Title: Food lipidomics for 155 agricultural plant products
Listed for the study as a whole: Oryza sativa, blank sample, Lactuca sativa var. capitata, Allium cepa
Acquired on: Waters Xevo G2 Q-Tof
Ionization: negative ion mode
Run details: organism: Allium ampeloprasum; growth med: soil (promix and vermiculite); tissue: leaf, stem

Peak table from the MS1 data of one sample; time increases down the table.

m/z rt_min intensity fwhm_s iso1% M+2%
199.804 10.90 3.6e2 1 - -
320.717 10.90 4.7e2 3 - -
110.035 10.90 3.4e2 2 - -
939.531 10.90 2.0e2 3 - -
139.007 10.91 4.0e2 2 - -
136.051 10.91 2.5e2 2 - -
101.934 10.91 2.3e2 3 - -
182.838 10.91 2.1e2 2 - -
197.805 10.92 4.6e2 4 - -
127.049 10.92 2.9e2 2 - -
485.278 10.92 1.9e2 2 - -
120.055 10.93 2.8e2 4 - -
324.705 10.93 3.0e2 3 - -
698.473 10.93 2.6e2 1 - -
937.525 10.94 2.7e2 2 - -
951.506 10.94 5.2e2 3 - -
144.884 10.94 4.2e2 3 - -
133.048 10.94 1.9e2 2 - -
673.476 10.95 3.7e2 1 - -
199.803 10.95 3.2e2 4 - -
197.810 10.95 2.5e2 2 - -
691.447 10.95 2.0e2 2 - -
937.538 10.95 3.5e2 3 - -
150.066 10.95 2.4e2 2 - -
691.435 10.96 4.3e2 2 - -
320.723 10.96 2.9e2 3 - -
697.469 10.96 4.1e2 2 - -
670.456 10.96 2.6e2 4 - -
144.880 10.97 5.0e2 2 - -
106.040 10.97 3.0e2 2 - -
219.844 10.97 6.0e2 3 - -
693.449 10.97 4.1e2 2 - -
221.844 10.97 3.3e2 3 - -
123.056 10.98 2.2e2 4 - -
953.503 10.98 2.1e2 2 - -
672.468 10.98 5.9e2 5 - -
696.461 10.98 4.2e2 3 - -
182.836 10.98 2.7e2 3 - -
120.057 10.99 2.3e2 3 - -
134.896 10.99 2.0e2 2 - -
754.426 10.99 2.1e2 3 - -
938.538 11.00 4.1e2 2 - -
164.839 11.00 2.9e2 1 - -
255.824 11.00 2.0e2 3 - -
322.712 11.01 6.6e2 2 - -
937.537 11.01 4.8e2 1 - -
219.851 11.01 3.4e2 3 - -
320.715 11.02 3.1e2 4 - -
951.501 11.03 4.0e2 2 32 -
134.034 11.03 3.1e2 1 - -
136.053 11.03 1.9e2 3 - -
938.547 11.04 3.9e2 2 - -
137.007 11.04 2.1e2 2 - -
144.881 11.05 3.7e2 2 - -
142.883 11.05 4.0e2 2 - -
485.281 11.06 3.8e2 2 - -
324.710 11.06 2.8e2 2 - -
698.468 11.06 2.1e2 2 - -
146.966 11.07 2.6e2 5 - -
937.536 11.07 4.0e2 4 - -
324.716 11.07 2.0e2 2 - -
670.450 11.08 3.8e2 4 - -
136.048 11.08 3.7e2 1 - -
106.040 11.09 3.4e2 4 - -
134.034 11.09 2.1e2 2 - -
907.881 11.09 2.3e2 4 - -
195.809 11.10 4.0e2 6 - -
221.838 11.10 3.1e2 1 - -
255.822 11.11 2.5e2 3 - -
691.431 11.11 2.1e2 3 - -
144.879 11.11 5.6e2 3 - -
221.844 11.12 2.3e2 2 - -
697.483 11.12 2.9e2 2 - -
696.462 11.13 2.9e2 1 - -
106.044 11.14 3.0e2 1 - -
123.058 11.14 2.3e2 2 - -
377.271 11.14 1.9e2 2 - -
669.446 11.15 6.1e2 4 - -
197.810 11.15 5.3e2 4 - -
939.530 11.15 2.2e2 5 - -
672.474 11.15 5.4e2 6 - -
138.024 11.15 1.9e2 2 - -
182.837 11.15 1.9e2 4 - -
320.717 11.16 5.7e2 2 - -
201.959 11.16 2.4e2 2 - -
127.050 11.17 4.1e2 2 - -
134.038 11.17 2.1e2 4 - -
485.282 11.18 3.8e2 2 - -
115.921 11.18 2.0e2 4 - -
142.879 11.19 2.8e2 2 - -
195.810 11.19 4.0e2 3 - -
195.813 11.20 2.8e2 2 - -
123.055 11.20 2.7e2 2 - -
734.465 11.20 2.1e2 2 - -
691.437 11.20 2.7e2 3 - -
187.940 11.20 2.7e2 2 - -
322.716 11.20 5.3e2 3 - -
324.715 11.21 3.2e2 2 - -
696.469 11.21 2.6e2 5 - -
157.932 11.21 2.2e2 2 - -
148.052 11.21 2.1e2 1 - -
938.554 11.21 2.0e2 2 - -
197.809 11.23 5.5e2 1 - -
937.521 11.23 5.5e2 2 - -
134.029 11.23 4.8e2 3 - -
182.838 11.23 3.4e2 2 - -
219.849 11.24 4.0e2 2 - -
221.844 11.24 3.3e2 4 - -
322.709 11.24 6.0e2 2 - -
756.448 11.24 2.4e2 2 - -
255.825 11.25 2.2e2 2 - -
195.813 11.25 3.2e2 3 - -
691.448 11.25 2.4e2 3 - -
123.052 11.25 3.5e2 1 - -
159.977 11.26 4.2e2 2 - -
199.806 11.27 5.6e2 1 - -
134.037 11.27 3.4e2 3 - -
102.933 11.27 2.0e2 2 - -
318.723 11.28 2.2e2 2 - -
695.471 11.29 7.2e2 2 - -
673.472 11.29 4.6e2 2 - -
951.512 11.29 2.7e2 2 81 -
124.048 11.30 3.0e2 3 - -
127.051 11.30 4.7e2 2 - -
106.041 11.30 3.1e2 3 - -
939.545 11.30 2.3e2 1 - -
157.935 11.30 1.9e2 2 - -
112.998 11.30 2.4e2 3 - -
195.809 11.31 5.2e2 1 - -
697.473 11.31 2.8e2 2 - -
693.443 11.32 6.1e2 2 56 -
672.471 11.32 4.4e2 8 - -
123.056 11.32 3.4e2 3 - -
771.393 11.33 2.9e2 1 - -
693.458 11.34 4.7e2 2 - -
937.539 11.35 4.9e2 1 - -
142.883 11.35 3.4e2 7 - -
137.034 11.36 2.7e2 2 - -
320.717 11.36 5.8e2 2 - -
144.882 11.37 6.5e2 1 - -
937.523 11.37 2.7e2 2 - -
670.456 11.37 2.0e2 3 - -
162.840 11.37 2.0e2 2 - -
130.040 11.38 2.4e2 2 - -
255.821 11.38 2.4e2 3 - -
139.007 11.39 2.6e2 2 - -
729.434 11.39 2.0e2 2 - -
101.936 11.39 2.8e2 6 - -
182.839 11.39 2.0e2 2 - -
231.931 11.40 3.4e2 2 - -
693.451 11.40 3.3e2 1 - -
937.523 11.40 3.3e2 1 - -
221.841 11.40 2.0e2 1 - -
142.884 11.41 3.4e2 3 - -
673.468 11.41 3.2e2 3 - -
938.538 11.41 2.7e2 2 - -
134.037 11.41 2.0e2 4 - -
694.454 11.42 3.1e2 2 - -
137.029 11.42 2.9e2 2 - -
127.051 11.42 2.1e2 1 - -
318.720 11.42 2.2e2 2 - -
691.433 11.42 2.0e2 2 - -
320.714 11.42 5.0e2 1 - -
322.711 11.42 4.2e2 4 - -
197.808 11.43 4.7e2 5 - -
696.472 11.43 4.0e2 3 - -
123.056 11.43 2.4e2 5 - -
951.515 11.44 2.4e2 3 - -
139.054 11.44 1.9e2 3 - -
148.048 11.45 3.9e2 3 - -
669.455 11.45 5.8e2 4 40 -
693.452 11.46 3.5e2 3 - -
938.549 11.46 2.1e2 1 - -
195.810 11.46 4.6e2 5 - -
197.812 11.46 3.0e2 3 - -
245.947 11.46 2.7e2 3 - -
199.808 11.46 2.3e2 3 - -
182.834 11.46 2.1e2 2 - -
826.559 11.47 2.2e2 1 - -
146.966 11.47 2.0e2 1 - -
231.931 11.47 2.6e2 3 - -
672.477 11.48 3.6e2 7 - -
106.039 11.49 3.0e2 1 - -
320.717 11.50 3.5e2 3 - -
187.942 11.50 2.6e2 5 - -
123.059 11.51 3.5e2 3 - -
696.468 11.51 4.3e2 8 71 -
142.883 11.52 4.3e2 2 - -
221.843 11.52 2.8e2 3 - -
673.473 11.52 5.1e2 2 - -
670.451 11.52 4.5e2 1 - -
939.531 11.52 3.8e2 2 - -
141.935 11.52 2.0e2 2 - -
123.052 11.53 3.2e2 3 - -
938.520 11.53 2.3e2 2 - -
219.842 11.54 3.6e2 4 - -
146.965 11.54 2.4e2 4 - -
127.048 11.54 2.5e2 1 - -
197.809 11.54 4.0e2 5 - -
124.052 11.54 2.1e2 2 - -
